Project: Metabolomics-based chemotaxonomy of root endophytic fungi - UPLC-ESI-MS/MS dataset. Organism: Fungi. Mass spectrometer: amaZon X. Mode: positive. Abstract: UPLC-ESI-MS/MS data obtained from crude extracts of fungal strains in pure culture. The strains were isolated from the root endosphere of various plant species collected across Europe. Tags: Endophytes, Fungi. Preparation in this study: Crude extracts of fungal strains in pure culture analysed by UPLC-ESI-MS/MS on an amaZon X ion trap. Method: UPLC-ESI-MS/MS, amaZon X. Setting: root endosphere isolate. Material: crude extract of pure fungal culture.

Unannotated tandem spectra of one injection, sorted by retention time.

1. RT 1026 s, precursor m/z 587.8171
295.2264 [100] 335.1138 [82]
531.3241 [74] 530.3087 [73]
568.4636 [57] 569.3333 [46]
474.2919 [41] 475.2745 [29]
255.1766 [29] 543.3765 [27]
281.2640 [26] 393.1076 [26]
336.1765 [19] 570.3413 [18]
235.1319 [18] 444.2788 [17]
527.2899 [16] 529.2717 [16]
540.9666 [15] 297.1359 [13]
570.5627 [12] 471.3414 [12]
499.3975 [12] 571.3575 [12]
389.1168 [12] 417.3884 [12]
337.0574 [12] 283.3011 [11]

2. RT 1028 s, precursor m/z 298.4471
209.9929 [100] 279.1559 [93]
256.9282 [67] 238.1154 [56]
255.1116 [50] 186.9697 [46]
237.1158 [44] 196.7764 [43]
219.0116 [40] 264.9596 [33]
253.2407 [31] 210.9906 [28]
183.0530 [26] 261.0526 [25]
180.8658 [25] 200.8930 [25]
279.8513 [22] 100.0843 [21]
159.8340 [21] 185.1805 [19]

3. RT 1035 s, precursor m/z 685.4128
683.3947 [100] 683.8946 [21]
429.0045 [20] 680.4819 [12]
679.4077 [8] 665.3794 [7]
515.4104 [7] 681.3910 [7]
431.0707 [6] 640.5191 [6]
513.2814 [6] 682.4260 [6]
355.0889 [5] 541.3345 [5]
681.7761 [4] 487.3671 [4]
667.3619 [4] 669.5931 [4]

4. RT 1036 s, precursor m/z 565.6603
548.3502 [100] 563.4119 [84]
546.3151 [80] 547.3384 [79]
311.2194 [53] 225.0485 [53]
505.3651 [46] 549.1318 [43]
561.2939 [43] 395.2386 [38]
546.5185 [37] 391.2490 [37]
479.0792 [33] 549.3303 [33]
493.3702 [33] 521.2766 [33]
438.7439 [30] 531.2411 [29]
503.4676 [29] 549.5443 [27]
295.2826 [26] 499.2316 [25]
545.4412 [25] 556.3035 [24]
419.2118 [24] 523.3386 [24]
536.9767 [24] 345.0879 [23]

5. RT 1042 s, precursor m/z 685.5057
429.0542 [100] 683.3888 [47]
430.0374 [37] 355.0169 [33]
431.0385 [17] 641.2834 [13]
350.0849 [10] 324.8954 [9]
357.0543 [8] 667.5145 [7]
527.6776 [7] 666.6961 [6]
583.4070 [6] 285.0735 [6]
229.8165 [5] 676.5201 [5]
356.0220 [5] 627.3524 [5]
668.4008 [5] 297.1469 [5]
556.4596 [5] 428.3776 [5]
643.3365 [5] 393.2312 [5]
360.8204 [5] 360.1064 [5]
361.7926 [4] 465.3817 [4]

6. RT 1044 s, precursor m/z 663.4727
607.2941 [100] 551.2764 [55]
608.2866 [39] 552.2711 [21]
661.3671 [16] 495.2414 [13]
496.2735 [5]

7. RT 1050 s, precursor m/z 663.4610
607.3159 [100] 551.2540 [66]
608.2655 [39] 552.2775 [20]
495.2045 [11] 661.4005 [9]
549.3103 [4]

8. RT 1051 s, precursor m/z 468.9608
339.1633 [100] 328.2204 [51]
337.1321 [50] 327.1899 [41]
300.2429 [39] 385.1899 [38]
299.1947 [32] 340.1952 [31]
341.1442 [31] 392.1747 [30]
433.7565 [27] 440.7559 [27]
434.2700 [24] 434.7546 [23]
440.2652 [21] 412.7160 [21]
420.2669 [19] 406.2980 [19]
391.1954 [19] 426.7452 [19]
433.2207 [19] 338.1649 [19]
334.1761 [17] 299.7156 [17]
326.2101 [17] 451.4675 [17]
426.2055 [16] 461.3954 [16]

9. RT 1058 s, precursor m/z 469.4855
339.1707 [100] 337.1788 [59]
335.1483 [40] 341.1338 [35]
300.2466 [33] 413.2427 [33]
299.2658 [27] 433.2538 [24]
434.2764 [23] 329.1681 [22]
392.6760 [21] 340.1007 [20]
427.2509 [20] 434.8011 [19]
327.1886 [19] 384.1806 [19]
419.2345 [18] 419.7142 [18]
328.6981 [17] 451.2469 [17]
338.1807 [17] 393.2465 [17]
300.7777 [16] 405.0366 [16]
412.7343 [16] 420.7058 [16]
420.2522 [15] 371.2998 [15]

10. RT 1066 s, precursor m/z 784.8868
742.3845 [100] 781.5549 [60]
742.1489 [51] 504.3312 [45]
782.4484 [45] 778.3943 [43]
772.3543 [34] 743.4078 [33]
770.5587 [32] 529.1847 [31]
767.4009 [28] 601.4822 [28]
780.4429 [28] 443.4603 [27]
773.9061 [26] 762.8525 [26]
779.3942 [25] 613.3344 [24]
740.4600 [24] 765.4023 [24]
721.2983 [23] 743.6621 [23]
746.3604 [23] 666.7418 [23]
739.9913 [23] 502.2319 [22]
686.0842 [22] 729.2741 [21]

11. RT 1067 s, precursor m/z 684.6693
429.0327 [100] 429.9916 [39]
355.0381 [21] 430.9914 [19]
666.5806 [14] 356.0039 [7]
667.6282 [6] 358.9881 [5]
268.9057 [5]

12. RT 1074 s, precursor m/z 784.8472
764.4438 [100] 775.9909 [76]
743.2142 [70] 782.5457 [64]
741.1395 [56] 766.8105 [50]
739.2568 [45] 761.6840 [43]
737.3073 [41] 749.4287 [40]
763.8343 [39] 719.9282 [39]
449.2095 [37] 504.4628 [36]
765.7216 [34] 738.5007 [33]
767.2451 [33] 762.7782 [33]
577.3346 [32] 331.2719 [32]
502.2463 [28] 433.0591 [27]
735.9291 [26] 598.4450 [26]
721.8436 [25] 613.1469 [25]
708.2415 [24] 383.3031 [23]

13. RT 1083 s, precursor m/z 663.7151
607.2827 [100] 551.2427 [58]
608.2181 [38] 552.2091 [19]
647.3311 [13] 495.3175 [9]
609.2559 [7] 496.2409 [5]
523.4773 [4] 648.3173 [4]

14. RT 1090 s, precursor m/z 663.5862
607.2884 [100] 551.2734 [67]
608.3087 [41] 552.2667 [25]
647.3400 [18] 495.3004 [14]
543.3264 [10] 648.2584 [9]
496.2371 [7] 607.8887 [6]
609.2803 [6]

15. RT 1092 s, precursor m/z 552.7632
361.8836 [100] 492.8323 [15]
492.4513 [14] 491.7968 [14]
523.6411 [14] 523.2453 [14]
362.8825 [11] 455.2438 [11]
491.4868 [10] 359.8954 [10]
473.2474 [9] 495.7205 [9]
490.9767 [9] 490.5581 [8]
493.5214 [7] 494.1397 [7]
522.8632 [7] 474.2692 [7]
493.1232 [6] 524.1300 [6]
498.6789 [5] 523.8298 [5]
489.5146 [5] 472.4464 [5]
490.1489 [4] 494.5587 [4]
508.7464 [4] 493.7061 [4]

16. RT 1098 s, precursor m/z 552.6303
361.8857 [100] 362.8538 [13]
491.2961 [12] 471.6528 [11]
359.9540 [11] 490.8371 [10]
492.0123 [9] 493.0497 [9]
492.4110 [9] 490.3500 [9]
491.7754 [8] 494.0386 [8]
473.3272 [8] 523.5037 [7]
474.4607 [7] 522.7820 [6]
491.5524 [6] 493.5158 [6]
523.8119 [6] 550.7049 [5]
492.6817 [5] 489.7138 [5]
473.0398 [5] 474.0702 [5]
473.7109 [4] 523.1219 [4]
472.2650 [4] 495.0215 [4]

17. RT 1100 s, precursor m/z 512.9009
471.6790 [100] 492.5348 [95]
473.3318 [92] 493.3544 [92]
485.8056 [86] 492.9298 [82]
487.0445 [81] 492.0905 [79]
494.7358 [78] 491.7849 [76]
486.5689 [75] 494.4519 [72]
484.6812 [71] 504.5619 [64]
488.5384 [63] 485.4191 [62]
486.1081 [61] 490.5137 [61]
489.6933 [60] 491.1693 [57]
483.7954 [56] 474.7195 [54]
509.8938 [52] 495.0316 [51]
472.3327 [47] 472.9406 [46]
474.3054 [45] 505.3727 [44]

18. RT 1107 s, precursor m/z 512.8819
491.6547 [100] 491.2081 [92]
485.6869 [82] 494.5539 [79]
494.0490 [75] 484.6924 [72]
505.7986 [68] 493.6523 [67]
475.1119 [65] 476.1433 [62]
471.6867 [61] 493.0600 [60]
492.0836 [57] 504.4680 [57]
492.4474 [55] 490.1781 [55]
489.7323 [54] 495.7651 [53]
488.7551 [52] 490.5659 [51]
455.2626 [51] 487.5140 [50]
434.2116 [47] 496.2959 [46]
485.0576 [45] 474.7196 [44]
506.7094 [44] 482.6840 [41]

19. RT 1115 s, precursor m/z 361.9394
289.8713 [100] 261.9789 [66]
199.9708 [46] 172.0458 [31]
314.0233 [17] 317.8030 [17]
343.8889 [16] 331.3354 [15]
337.8158 [14] 290.8908 [14]
341.1178 [13] 344.9617 [11]
357.2095 [11] 263.0764 [10]
217.9022 [10] 335.9604 [9]
155.9709 [9] 337.1390 [9]
288.9611 [8] 254.7717 [8]
353.4280 [7] 264.0091 [7]
349.4280 [7] 339.6598 [7]
291.7713 [7] 315.8937 [6]
336.6556 [6] 223.0325 [6]

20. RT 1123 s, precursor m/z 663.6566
607.2943 [100] 551.2737 [65]
608.3026 [45] 552.2684 [32]
495.2579 [11] 647.3626 [11]
648.3052 [8] 609.2667 [6]
496.2747 [4]

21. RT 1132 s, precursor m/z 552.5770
361.8524 [100] 362.8339 [14]
493.9395 [12] 491.5715 [12]
523.3021 [11] 491.0837 [11]
490.6547 [11] 492.4186 [11]
471.6604 [9] 523.7642 [9]
475.4623 [8] 494.9810 [8]
476.0553 [8] 475.0284 [8]
359.9008 [8] 494.5630 [8]
492.8140 [8] 523.5493 [7]
493.0750 [7] 495.9237 [7]
493.2698 [6] 473.2797 [6]
490.2569 [6] 505.6640 [6]
470.7751 [6] 473.6641 [5]
521.2238 [5] 472.4236 [5]

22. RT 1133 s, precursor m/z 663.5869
607.2941 [100] 551.2731 [57]
608.2582 [38] 552.2631 [30]
647.3517 [21] 495.1906 [14]
648.3390 [11] 609.3621 [6]
496.2152 [6] 649.2673 [4]

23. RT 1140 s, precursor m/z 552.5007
361.8650 [100] 523.5050 [19]
359.9424 [16] 473.3592 [12]
524.0601 [12] 492.2572 [11]
362.8694 [11] 491.7549 [10]
522.8730 [9] 493.8766 [9]
494.8457 [9] 494.1190 [9]
529.5674 [9] 489.0538 [8]
494.3647 [8] 491.2113 [8]
492.9131 [8] 474.7174 [8]
474.1106 [8] 489.8802 [7]
474.4684 [7] 490.1808 [6]
472.8440 [6] 472.5414 [6]
493.4520 [6] 474.9337 [6]
473.6508 [6] 490.5637 [6]

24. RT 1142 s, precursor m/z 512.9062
492.7036 [100] 485.5624 [88]
486.5379 [69] 490.3007 [69]
492.2859 [68] 487.4977 [67]
455.2235 [59] 494.5326 [59]
491.8948 [58] 465.9768 [55]
506.9055 [55] 494.8755 [54]
495.3961 [52] 474.9041 [45]
503.9540 [43] 495.9694 [42]
476.1279 [41] 494.0631 [40]
477.3884 [39] 484.7072 [38]
493.4254 [37] 507.8518 [37]
488.0184 [36] 485.8409 [34]
486.2163 [33] 467.7216 [33]
503.1802 [32] 484.4898 [32]

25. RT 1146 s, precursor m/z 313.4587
257.2396 [100] 123.1255 [87]
229.2718 [79] 303.1469 [65]
151.1873 [51] 149.1781 [43]
235.2103 [40] 136.8620 [37]
261.2728 [35] 174.1783 [34]
159.1639 [32] 293.7712 [29]
109.0555 [28] 295.0850 [23]
258.1467 [20] 179.0839 [19]
285.2090 [18] 215.1468 [16]
111.1156 [15] 152.8098 [14]
165.1885 [13] 104.0520 [13]
239.1509 [13] 139.1184 [9]
117.0835 [8] 238.9234 [8]
241.2354 [6] 277.3342 [5]

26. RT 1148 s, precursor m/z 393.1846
268.1439 [100] 267.2097 [91]
148.9539 [69] 211.0647 [54]
303.3321 [48] 390.8685 [41]
370.6782 [35] 173.1472 [26]
252.0576 [24] 280.2125 [17]
285.2408 [16] 369.3339 [16]
318.1779 [15] 283.1640 [15]
337.2718 [14] 375.2716 [12]
383.8150 [12] 266.1154 [12]
239.1781 [11] 280.0453 [11]
141.0208 [11] 251.0208 [10]
335.2092 [10] 313.2408 [9]
324.2390 [8] 149.9594 [8]
212.9914 [8] 223.0829 [7]

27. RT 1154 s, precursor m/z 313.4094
257.1185 [100] 295.2025 [58]
294.2403 [32] 268.0841 [28]
125.0844 [27] 187.2404 [26]
127.1141 [21] 251.1149 [19]
165.1541 [19] 310.7404 [18]
291.9593 [16] 239.1080 [15]
109.0839 [15] 137.1469 [14]
258.2335 [13] 242.8338 [13]
219.2714 [12] 297.2396 [10]
135.8952 [8] 296.3016 [8]
137.8369 [7] 243.1839 [7]
131.1106 [6] 279.1785 [4]

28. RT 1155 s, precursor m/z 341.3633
300.3663 [100] 318.7559 [72]
245.1781 [66] 249.2720 [60]
187.1781 [60] 312.9282 [56]
285.1859 [52] 305.1469 [45]
123.1167 [43] 313.8667 [40]
139.1157 [39] 257.2407 [37]
253.0221 [34] 323.2718 [33]
267.2029 [31] 198.0842 [25]
207.8972 [25] 269.1509 [20]
284.8075 [19] 177.0530 [19]
285.2882 [18] 191.1152 [18]
128.9894 [16] 116.9891 [9]
266.2076 [7] 131.0794 [7]

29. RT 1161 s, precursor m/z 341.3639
182.0531 [100] 166.0843 [73]
145.0679 [70] 314.1783 [54]
247.0842 [43] 271.0535 [37]
109.0741 [34] 111.1469 [30]
315.3341 [28] 233.9906 [25]
296.0530 [22] 314.8657 [21]
320.2086 [21] 138.1726 [18]
155.0857 [17] 165.0509 [17]
282.8906 [7] 146.0786 [6]

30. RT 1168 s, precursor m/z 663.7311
607.2867 [100] 551.2709 [54]
608.3263 [42] 552.2744 [20]
495.2308 [20] 609.2948 [7]
